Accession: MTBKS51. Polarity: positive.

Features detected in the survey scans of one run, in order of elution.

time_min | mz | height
2.22 | 303.081 | 9.0e1
2.22 | 582.135 | 6.4e1
2.22 | 307.077 | 3.6e1
2.22 | 145.051 | 3.3e1
2.23 | 229.104 | 5.5e1
2.24 | 186.954 | 5.2e1
2.24 | 233.979 | 4.4e1
2.25 | 286.087 | 6.5e1
2.26 | 158.003 | 8.7e1
2.33 | 130.009 | 4.4e1
2.33 | 102.013 | 3.9e1
2.38 | 223.053 | 4.3e1
2.38 | 191.033 | 6.2e1
2.41 | 508.134 | 5.7e1
2.43 | 514.139 | 1.0e2
2.43 | 130.967 | 8.6e1
2.44 | 141.959 | 1.2e2
2.44 | 357.991 | 1.1e2
2.44 | 125.024 | 9.1e1
2.44 | 143.035 | 4.5e1
2.45 | 138.054 | 7.4e1
2.47 | 391.075 | 8.1e1
2.51 | 127.039 | 9.2e1
2.51 | 385.097 | 8.4e1
2.51 | 109.028 | 4.2e1
2.52 | 750.018 | 7.9e1
2.52 | 223.055 | 5.4e1
2.53 | 148.025 | 1.3e2
2.53 | 463.951 | 9.0e1
2.53 | 460.948 | 8.9e1
2.53 | 382.000 | 6.2e1
2.53 | 886.003 | 5.2e1
2.54 | 462.950 | 6.2e1
2.55 | 149.060 | 3.4e1
2.56 | 167.088 | 8.7e1
2.56 | 121.086 | 5.8e1
2.57 | 236.133 | 6.5e1
2.59 | 344.080 | 6.2e1
2.59 | 327.982 | 5.1e1
2.61 | 102.016 | 3.6e1
2.61 | 111.018 | 3.4e1
2.63 | 370.998 | 1.1e2
2.63 | 358.083 | 6.7e1
2.63 | 341.040 | 5.2e1
2.63 | 365.186 | 4.6e1
2.63 | 252.072 | 3.5e1
2.64 | 158.081 | 1.4e2
2.64 | 155.034 | 1.0e2
2.65 | 195.121 | 3.3e1
2.66 | 429.121 | 6.2e1
2.66 | 162.055 | 6.8e1
2.72 | 282.976 | 9.7e1
2.72 | 508.998 | 4.4e1
2.73 | 425.107 | 9.8e1
2.73 | 479.039 | 7.5e1
2.73 | 228.049 | 7.3e1
2.73 | 182.043 | 5.6e1
2.73 | 464.002 | 4.5e1
2.74 | 206.044 | 4.5e1
2.77 | 141.959 | 1.0e2
2.77 | 130.008 | 4.1e1
2.77 | 111.020 | 3.5e1
2.81 | 174.970 | 5.5e1
2.81 | 299.050 | 4.5e1
2.81 | 439.210 | 4.1e1
2.82 | 453.046 | 5.5e1
2.82 | 283.075 | 4.3e1
2.85 | 186.955 | 5.8e1
2.86 | 355.104 | 8.2e1
2.93 | 130.008 | 4.8e1
2.94 | 437.143 | 6.3e1
2.97 | 434.008 | 1.4e2
2.97 | 284.988 | 7.9e1
2.97 | 285.992 | 7.2e1
3.04 | 130.010 | 4.5e1
3.04 | 298.096 | 6.0e1
3.07 | 182.970 | 3.9e1
3.08 | 158.002 | 1.1e2
3.08 | 130.967 | 1.0e2
3.10 | 128.951 | 7.7e1
3.10 | 130.008 | 4.9e1
3.11 | 111.020 | 4.5e1
3.18 | 607.160 | 9.0e1
3.19 | 113.964 | 1.4e2
3.20 | 193.049 | 5.5e1
3.20 | 334.061 | 4.1e1
3.20 | 212.037 | 3.7e1
3.23 | 186.957 | 6.9e1
3.23 | 209.089 | 3.5e1
3.28 | 307.163 | 4.4e1
3.30 | 102.013 | 5.3e1
3.32 | 950.005 | 1.3e2
3.32 | 871.059 | 1.2e2
3.32 | 351.094 | 5.8e1
3.32 | 407.059 | 4.4e1
3.32 | 855.084 | 3.9e1
3.33 | 737.194 | 1.4e2
3.33 | 209.056 | 1.4e2
3.33 | 336.111 | 1.2e2
3.33 | 368.097 | 8.8e1
